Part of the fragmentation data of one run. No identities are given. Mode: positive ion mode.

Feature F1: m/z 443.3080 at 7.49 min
109.027	53
135.115	52
139.028	50
145.100	61
146.108	53
161.136	53
163.145	53
184.074	50
187.143	57
201.122	50
211.150	54
227.163	56
242.204	59
253.202	60
301.003	56
401.080	50
441.277	100
441.341	66

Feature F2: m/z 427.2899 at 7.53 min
92.055	54
104.109	65
109.023	59
115.036	54
143.074	63
174.093	71
181.102	59
184.075	93
213.084	51
225.167	100
273.030	53
315.280	60
320.293	54
323.174	55
352.152	59
359.148	53
390.162	53
391.294	58

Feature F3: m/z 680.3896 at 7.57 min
184.072	100
196.077	21
200.945	27
211.127	22
227.128	23
255.235	19
267.272	30
341.174	21
341.303	57
435.308	21
450.756	21
477.390	68
493.377	25
494.394	21
495.396	45
496.399	23
677.475	42
678.479	55

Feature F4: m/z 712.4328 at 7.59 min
123.118	22
184.074	100
203.126	23
239.083	25
290.921	22
302.965	23
341.306	46
453.329	37
457.334	45
465.259	23
524.413	22
525.413	58
527.371	26
529.525	27
680.307	30
698.365	23
708.547	23
709.356	22

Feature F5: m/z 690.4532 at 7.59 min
138.021	19
142.081	15
184.074	100
185.094	14
320.244	15
357.350	15
381.338	15
396.241	16
416.690	19
456.250	16
464.426	14
475.258	15
480.413	15
494.389	17
510.416	39
511.416	38
563.871	20
688.518	23

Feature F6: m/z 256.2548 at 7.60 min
93.083	29
100.078	15
102.092	82
116.106	100
117.112	17
121.106	17
130.123	38
131.123	16
133.074	24
139.115	21
142.122	19
144.138	30
151.001	11
151.146	18
158.157	42
168.182	13
186.184	16
238.263	19

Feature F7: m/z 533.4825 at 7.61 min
104.105	7
155.011	6
180.095	7
277.222	10
278.244	100
278.289	7
279.250	20
290.141	6
295.026	6
321.246	6
323.945	6
337.681	7
363.253	6
433.318	6
436.319	7
473.288	8
531.338	9
531.381	8

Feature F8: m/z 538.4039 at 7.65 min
104.107	100
105.113	12
124.998	9
141.077	9
156.091	7
166.059	7
168.076	6
184.073	30
185.076	10
257.076	6
325.203	6
325.677	8
328.210	7
469.323	6
473.321	7
478.396	6
498.345	8
528.537	6

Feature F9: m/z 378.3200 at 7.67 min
95.084	20
109.098	37
123.120	18
136.932	17
138.091	19
145.103	19
151.151	17
157.101	100
158.103	25
159.116	57
175.012	21
185.127	18
197.115	18
211.155	17
231.053	19
235.121	19
267.142	29
360.297	21

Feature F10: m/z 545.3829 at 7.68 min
121.100	67
164.923	76
184.080	86
190.118	83
275.167	70
314.286	80
314.907	75
371.328	74
412.869	68
417.175	100
437.101	67
443.176	74
451.193	100
481.776	68
483.372	68
491.412	82
502.334	72
505.224	87

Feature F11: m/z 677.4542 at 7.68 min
140.075	11
184.073	100
185.079	21
200.950	12
222.064	10
236.993	9
265.200	9
321.121	10
343.311	12
420.302	9
446.778	11
451.257	10
473.283	9
492.373	9
493.397	10
532.480	13
539.432	9
635.326	9

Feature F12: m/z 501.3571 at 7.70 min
103.048	48
104.107	48
105.111	44
110.029	44
158.966	57
159.968	53
161.136	44
184.083	45
187.073	53
189.106	47
193.095	49
223.085	55
226.946	100
249.893	49
288.188	42
298.894	49
375.218	45
441.312	50

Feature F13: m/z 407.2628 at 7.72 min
97.098	33
105.070	31
124.996	34
163.146	36
178.129	32
185.075	36
233.214	30
236.160	30
243.218	31
267.043	34
281.176	61
295.151	100
296.154	48
297.164	33
319.130	33
351.138	32
355.380	38
369.198	32

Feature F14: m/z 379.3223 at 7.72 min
117.067	13
124.996	11
133.068	16
142.074	23
157.100	100
158.105	32
159.117	97
171.117	13
172.125	13
183.123	12
184.118	11
197.140	14
245.065	16
261.147	12
265.170	15
277.190	15
293.178	15
377.307	14

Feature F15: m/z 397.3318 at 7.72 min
109.099	33
134.100	22
145.101	49
157.101	25
158.104	34
159.118	48
169.101	26
175.114	22
197.130	100
198.130	30
201.170	26
211.150	35
213.166	38
216.189	22
225.161	48
239.177	25
311.237	22
379.335	35

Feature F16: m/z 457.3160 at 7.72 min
93.075	47
97.104	46
135.084	45
137.134	100
153.992	51
163.105	63
178.020	56
191.115	46
197.072	41
200.009	48
213.158	41
235.020	46
328.026	42
332.217	48
345.056	43
352.972	45
401.296	44
455.337	41

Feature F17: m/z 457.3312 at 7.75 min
104.103	68
109.102	59
125.002	67
139.113	65
161.093	68
185.078	59
195.125	68
213.166	58
238.069	58
269.060	64
283.120	64
285.250	58
303.256	65
313.205	73
391.230	73
424.523	71
454.343	83
455.311	100

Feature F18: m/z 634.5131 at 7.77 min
136.048	12
183.821	13
184.069	19
207.076	13
226.947	21
236.160	13
257.012	12
266.903	14
304.260	54
329.708	16
353.266	100
354.274	29
355.271	14
357.096	15
385.312	14
448.280	15
469.734	15
475.320	14

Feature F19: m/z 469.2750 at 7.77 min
110.102	25
122.065	20
147.087	21
184.072	21
191.103	20
207.110	20
262.922	21
275.057	19
332.222	33
343.220	100
363.075	30
381.210	21
384.254	21
409.216	27
422.311	28
423.301	19
426.296	21
467.308	21

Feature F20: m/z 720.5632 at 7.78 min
139.035	7
158.969	12
184.073	100
217.141	8
304.258	12
305.267	9
321.217	7
349.194	7
390.195	7
395.243	7
437.298	8
439.317	50
440.329	14
441.893	7
442.331	9
442.379	7
464.362	7
539.427	27

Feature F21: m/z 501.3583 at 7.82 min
123.118	75
184.069	82
184.088	79
187.076	84
199.028	88
206.112	79
222.182	100
247.176	78
296.704	75
300.197	76
304.252	88
327.205	100
354.196	78
441.340	90
485.333	78
486.336	79
498.371	99
499.310	91

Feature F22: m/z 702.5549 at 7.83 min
184.074	11
222.111	4
226.951	13
236.993	4
262.920	3
304.262	100
305.264	25
306.263	7
317.061	3
417.231	3
428.230	3
515.248	3
566.261	3
588.429	3
609.071	4
613.372	3
642.375	3
674.393	4

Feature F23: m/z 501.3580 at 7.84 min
107.085	63
121.106	60
203.140	55
211.059	65
268.001	60
291.136	74
298.892	76
299.194	68
303.208	66
342.691	72
389.693	56
439.320	65
440.323	100
460.315	72
465.274	71
470.788	63
484.304	62
485.314	72

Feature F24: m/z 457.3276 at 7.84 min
104.107	100
124.998	56
133.063	50
147.111	70
150.127	56
160.072	61
163.146	62
165.130	56
166.059	48
174.136	66
184.075	93
185.077	53
267.128	53
282.227	53
305.061	52
310.182	49
314.265	56
355.219	54

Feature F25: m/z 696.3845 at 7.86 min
176.005	16
184.071	25
212.092	13
226.955	14
255.095	14
270.987	13
341.308	12
382.330	14
483.368	26
484.372	18
511.398	100
512.400	35
513.400	19
517.391	13
540.472	13
572.486	14
635.435	12
637.391	20

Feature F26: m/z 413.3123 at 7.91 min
105.070	18
107.086	20
123.117	28
142.081	21
147.109	21
151.133	18
161.128	19
163.151	24
185.127	24
191.145	17
205.130	20
213.038	19
217.121	20
225.182	24
242.083	22
253.210	21
313.280	18
413.318	100

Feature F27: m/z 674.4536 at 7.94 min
184.073	100
187.092	22
208.106	18
226.082	21
258.102	18
267.145	19
280.257	18
310.915	20
347.130	20
367.056	18
391.222	18
408.271	18
449.774	20
451.785	19
475.302	19
667.393	18
672.596	18
674.457	22

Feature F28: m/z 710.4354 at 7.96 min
107.056	16
165.094	14
184.074	89
185.084	14
210.111	16
259.181	15
272.182	14
273.193	14
365.164	14
413.261	13
441.226	12
525.448	100
526.457	17
574.336	14
588.275	16
694.201	13
708.343	14
708.505	15

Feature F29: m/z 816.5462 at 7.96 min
104.109	17
125.098	15
184.073	100
185.080	28
206.055	14
219.208	14
226.142	17
267.122	18
335.155	14
339.301	14
485.303	17
496.401	16
727.537	15
797.541	15
798.555	18
799.586	31
800.373	16
814.554	30

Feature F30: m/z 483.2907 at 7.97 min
105.105	18
123.118	18
133.101	26
149.131	35
176.148	17
184.075	18
200.953	17
211.125	20
301.143	16
310.308	17
357.242	100
359.246	20
365.217	17
375.251	17
441.330	18
443.335	18
453.233	18
481.339	17

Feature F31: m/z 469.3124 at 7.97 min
123.039	42
135.116	46
136.078	46
154.937	55
157.067	57
167.068	41
200.950	41
281.224	54
287.912	45
341.303	49
345.245	46
375.226	50
387.190	42
427.309	50
449.287	68
451.318	100
452.326	58
467.307	95

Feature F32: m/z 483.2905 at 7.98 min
113.090	9
123.046	11
184.067	9
266.098	9
273.107	11
341.164	10
357.240	100
358.238	11
359.248	14
375.184	9
375.248	8
414.265	9
419.083	8
441.299	8
441.336	14
460.921	10
467.361	9
481.362	13

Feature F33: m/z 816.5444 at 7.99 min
184.074	100
185.077	13
337.937	13
341.256	12
393.165	13
409.229	12
409.910	12
422.786	15
445.252	13
483.376	13
489.895	12
632.449	15
672.482	17
685.441	12
801.581	13
813.352	14
814.527	14
814.563	22

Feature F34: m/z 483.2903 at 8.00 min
105.070	14
129.098	13
159.033	13
169.093	13
170.083	12
182.076	13
184.069	13
254.015	12
312.182	12
314.285	19
357.238	100
358.236	30
375.248	21
383.852	12
385.276	12
446.381	17
478.329	21
481.316	20

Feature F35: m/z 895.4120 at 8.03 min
147.993	17
158.964	19
184.070	100
185.077	17
314.167	17
324.115	17
350.239	19
354.291	21
457.230	17
458.265	18
479.330	22
516.294	18
604.323	17
747.389	17
771.481	21
826.700	22
892.544	22
892.599	28

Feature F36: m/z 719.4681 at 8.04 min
118.971	27
129.066	27
158.963	28
177.089	32
184.077	72
211.138	31
226.952	31
227.952	29
243.938	50
261.072	29
341.307	44
419.243	29
487.723	34
499.244	31
501.849	28
511.354	28
533.414	100
534.419	37

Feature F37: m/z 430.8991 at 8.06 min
123.120	20
171.067	24
184.070	33
189.021	19
191.105	23
213.130	18
226.949	45
230.190	20
237.150	19
301.255	18
301.296	19
313.216	18
317.127	36
319.161	18
397.341	19
406.786	19
429.257	100
429.329	51

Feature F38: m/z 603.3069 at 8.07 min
125.060	6
137.103	6
143.066	6
158.965	10
176.986	6
212.077	7
217.114	7
218.101	6
319.054	11
337.067	17
345.232	7
352.705	6
443.259	9
483.363	14
505.345	100
506.350	35
507.355	11
523.351	8

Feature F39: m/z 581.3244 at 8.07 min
97.062	14
125.061	59
143.069	22
155.009	23
184.073	40
199.095	30
200.947	15
217.103	18
261.105	14
285.269	14
341.307	34
342.304	16
437.327	14
450.341	14
465.353	18
483.366	100
484.372	40
579.334	14

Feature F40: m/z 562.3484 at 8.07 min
158.968	60
159.965	100
166.094	80
184.082	65
186.086	51
218.921	59
299.217	55
313.272	63
319.093	57
365.143	60
400.705	67
414.287	68
425.300	65
433.238	58
448.156	58
486.358	64
503.377	64
560.265	70

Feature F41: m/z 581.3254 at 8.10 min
108.013	17
125.058	40
143.068	50
155.009	19
172.036	21
184.070	37
199.095	26
267.271	16
289.273	15
339.285	16
341.304	43
430.348	15
453.337	17
454.889	17
483.367	100
484.373	46
485.370	16
549.306	19

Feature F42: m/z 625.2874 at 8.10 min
158.963	69
163.110	61
179.102	66
181.049	67
191.021	52
201.085	51
285.010	72
288.925	63
317.138	66
341.033	100
369.086	78
449.337	63
451.305	74
465.236	95
484.889	55
515.020	63
610.327	67
623.416	59

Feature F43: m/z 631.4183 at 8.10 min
158.960	38
170.115	39
184.073	60
226.948	100
235.105	29
327.168	33
378.699	29
418.784	44
465.773	40
471.296	32
502.202	30
506.426	29
587.288	39
592.387	31
628.379	31
628.983	39
629.388	35
629.428	41

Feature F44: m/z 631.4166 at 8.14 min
128.074	70
158.958	60
184.073	100
216.113	68
220.131	65
220.935	70
226.950	65
229.015	74
269.128	74
273.215	62
310.935	68
343.221	65
383.329	85
427.191	60
429.201	65
464.352	60
565.213	62
571.376	77

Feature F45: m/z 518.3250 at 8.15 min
123.041	33
133.081	100
144.078	33
169.124	33
184.071	38
226.959	40
237.071	34
252.163	46
270.141	38
381.187	34
386.203	38
428.780	43
461.372	43
475.309	48
477.259	44
479.270	35
482.312	37
516.360	34

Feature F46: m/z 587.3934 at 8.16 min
143.091	36
172.998	44
201.953	39
206.106	38
269.230	42
300.917	52
303.120	35
304.091	34
313.069	36
335.865	38
378.873	35
380.153	40
425.769	38
503.291	37
518.839	100
542.281	41
573.462	37
585.386	88

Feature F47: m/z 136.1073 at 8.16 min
91.063	12
94.067	16
106.066	31
106.093	5
107.067	19
118.063	9
119.843	12
120.081	39
121.089	100
122.001	4
122.092	16
124.076	18
134.094	27
136.109	25

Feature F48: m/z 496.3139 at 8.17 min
88.036	36
158.967	63
177.163	41
194.086	37
200.950	41
226.949	58
227.061	40
237.114	41
259.901	43
279.211	42
336.208	43
365.167	45
439.349	37
455.310	54
456.349	52
457.328	75
458.328	100
476.764	44

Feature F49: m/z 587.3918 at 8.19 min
107.089	70
153.052	67
184.080	57
192.118	60
226.960	57
307.146	71
308.172	55
329.155	63
336.920	57
389.146	63
407.334	65
453.333	100
489.350	58
517.336	70
519.851	87
539.338	63
543.283	83
584.889	70

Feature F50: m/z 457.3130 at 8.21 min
107.084	46
173.136	47
187.105	44
192.106	44
201.122	50
245.223	50
311.233	48
359.284	42
383.321	50
400.338	42
405.407	54
409.074	43
439.313	100
440.325	84
441.317	47
455.041	42
455.286	51
455.317	70

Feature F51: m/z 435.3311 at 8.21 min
95.084	31
109.099	28
123.116	29
147.117	37
149.133	26
159.116	50
173.125	25
185.133	27
191.104	31
193.194	29
205.123	44
207.208	30
213.165	29
353.319	100
363.302	34
371.332	46
381.314	33
399.330	30

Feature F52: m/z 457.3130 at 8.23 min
95.085	23
107.052	24
110.106	22
123.115	30
133.099	43
135.120	29
136.122	24
177.129	25
257.117	23
258.203	25
329.176	24
372.297	27
373.354	23
439.313	100
440.320	59
441.320	24
442.818	24
455.333	98

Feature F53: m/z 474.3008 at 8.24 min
166.115	51
177.063	50
200.953	67
279.178	48
298.220	46
302.241	59
332.260	48
345.285	47
350.757	62
367.284	44
394.285	44
446.751	57
459.340	52
471.366	61
471.468	45
472.332	91
472.373	100
472.735	56

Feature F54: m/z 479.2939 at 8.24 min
132.989	47
149.102	33
163.107	41
179.108	38
180.913	36
182.044	36
184.069	37
236.098	35
257.114	39
262.251	43
269.099	34
273.192	39
283.255	56
340.277	39
345.259	44
363.252	38
441.331	100
477.307	36

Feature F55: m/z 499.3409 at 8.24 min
131.089	18
166.066	14
212.149	16
215.183	15
221.124	15
226.941	16
241.041	15
302.261	17
324.115	13
365.368	15
372.255	25
439.315	14
441.333	21
457.329	100
458.334	27
461.338	17
475.330	13
497.323	30

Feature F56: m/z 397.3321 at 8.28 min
105.069	43
109.100	47
119.083	38
121.102	33
123.117	42
145.105	46
147.116	38
149.134	37
151.147	25
159.117	73
163.154	26
173.132	100
175.147	44
185.133	23
199.150	24
201.163	39
213.161	46
379.345	39

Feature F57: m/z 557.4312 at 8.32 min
164.077	11
184.077	14
195.106	10
200.953	20
223.058	11
244.100	10
285.109	11
288.922	10
301.214	100
302.216	22
313.199	13
403.392	12
416.235	11
421.248	11
503.225	10
525.274	10
554.367	12
555.362	17

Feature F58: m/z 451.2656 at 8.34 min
109.102	28
121.099	31
175.019	24
177.089	25
217.132	24
251.121	24
267.115	31
311.188	29
313.252	26
319.194	24
333.110	37
336.186	26
343.222	100
344.226	44
361.240	33
394.270	28
449.307	24
449.380	28

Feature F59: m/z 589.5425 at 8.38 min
127.078	9
150.127	11
165.129	10
176.992	11
183.112	10
198.035	9
213.977	8
265.167	8
280.087	8
304.283	10
306.277	100
307.280	33
308.276	11
442.262	10
453.330	16
459.277	10
513.298	9
531.437	9

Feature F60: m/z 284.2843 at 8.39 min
97.102	36
100.074	41
102.092	79
103.096	65
116.109	82
130.123	97
135.114	42
149.131	36
151.001	38
153.148	34
167.145	30
171.157	38
173.168	30
180.175	43
186.186	32
191.065	37
225.078	38
228.227	100

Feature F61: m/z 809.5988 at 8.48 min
184.075	14
226.953	11
278.038	7
370.717	7
379.338	7
381.296	100
382.235	7
382.298	40
407.269	7
437.344	7
451.030	7
451.294	10
452.312	9
455.296	7
455.356	8
468.280	7
499.343	10
807.530	8

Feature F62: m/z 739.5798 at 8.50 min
158.963	9
184.071	29
193.068	12
204.034	9
208.108	10
262.925	9
269.213	13
309.207	9
313.271	9
319.187	9
341.189	10
381.298	100
382.299	43
443.103	9
527.310	9
553.478	15
554.487	9
709.961	9

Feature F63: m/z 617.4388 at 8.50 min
98.984	92
184.074	90
216.945	84
230.173	89
292.199	86
338.210	92
341.306	95
385.335	87
392.190	86
403.040	89
449.253	90
463.230	84
481.303	90
517.327	92
517.381	90
573.295	94
613.902	100
615.402	86

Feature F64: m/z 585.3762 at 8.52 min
177.060	17
211.116	21
223.090	50
226.944	18
239.246	21
307.146	17
321.070	17
393.239	25
393.322	22
407.264	20
467.365	22
489.353	100
490.355	48
507.360	20
546.492	18
551.318	25
570.377	17
583.465	19

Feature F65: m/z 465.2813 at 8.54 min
111.006	10
117.947	8
132.053	9
145.102	8
167.030	9
184.069	8
192.940	9
241.152	12
291.210	10
322.195	9
357.241	100
358.240	29
375.244	12
424.325	10
433.831	10
446.129	10
451.344	9
459.319	9

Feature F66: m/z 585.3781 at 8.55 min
120.970	73
155.179	51
158.962	53
203.063	43
217.091	49
277.117	48
291.009	38
303.058	53
304.237	38
321.088	42
341.292	38
452.325	39
461.253	40
467.374	55
489.358	100
490.233	37
499.192	44
583.398	43

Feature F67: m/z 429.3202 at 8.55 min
105.068	51
109.060	53
111.117	49
123.120	49
145.102	100
158.964	97
162.075	49
171.079	52
173.110	60
177.124	47
217.159	48
223.093	47
237.108	54
311.294	50
319.087	50
323.181	47
379.226	52
427.358	51

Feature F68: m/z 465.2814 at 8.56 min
123.080	8
125.058	11
131.043	9
137.061	10
159.116	8
179.060	9
192.926	9
203.176	9
221.115	9
289.189	10
289.287	8
313.260	13
357.239	100
358.241	9
427.237	9
445.330	9
459.306	10
463.301	14

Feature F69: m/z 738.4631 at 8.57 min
184.073	39
185.074	18
239.049	22
262.919	20
269.206	59
341.301	26
383.228	19
388.176	19
421.268	20
424.210	18
441.094	17
508.353	22
550.318	21
553.484	100
554.484	51
555.476	22
637.471	19
684.428	20

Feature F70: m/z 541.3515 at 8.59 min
123.043	25
127.999	41
135.002	25
158.963	28
174.061	33
184.068	24
200.948	100
203.908	25
226.992	29
247.209	25
266.967	29
367.321	24
427.293	28
461.871	26
503.370	27
522.939	27
539.183	41
539.354	27

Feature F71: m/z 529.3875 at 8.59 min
152.061	49
158.965	100
227.169	46
275.089	59
299.162	57
355.164	42
384.830	57
393.285	44
395.859	61
427.408	51
443.395	54
455.317	47
464.338	43
467.328	50
474.371	47
486.322	84
495.321	61
495.848	56

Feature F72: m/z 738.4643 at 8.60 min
124.997	16
146.975	16
184.070	44
195.175	16
226.953	31
260.076	16
263.916	16
342.308	25
375.309	24
383.204	18
395.906	17
404.910	17
418.653	21
463.190	18
553.475	100
554.475	49
585.394	18
735.440	21

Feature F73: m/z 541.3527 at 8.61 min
125.018	29
139.042	34
162.993	38
174.080	26
200.950	100
207.067	26
217.077	27
227.947	30
229.107	33
243.945	32
251.086	30
270.066	41
314.309	30
315.184	26
342.683	30
381.318	33
382.169	28
478.356	27

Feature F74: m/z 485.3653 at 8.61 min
104.105	82
187.075	66
195.050	68
200.943	67
210.908	55
214.979	67
225.075	67
241.038	57
265.964	67
284.289	62
295.166	62
315.814	61
329.169	71
335.205	57
369.343	71
387.326	100
441.337	75
465.327	58

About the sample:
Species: Acropora yongei
MS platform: maXis
Material: coral tissue extract
Extract: 70% methanol
Method: C18 UPLC, positive ESI, maXis Q-TOF
Dataset: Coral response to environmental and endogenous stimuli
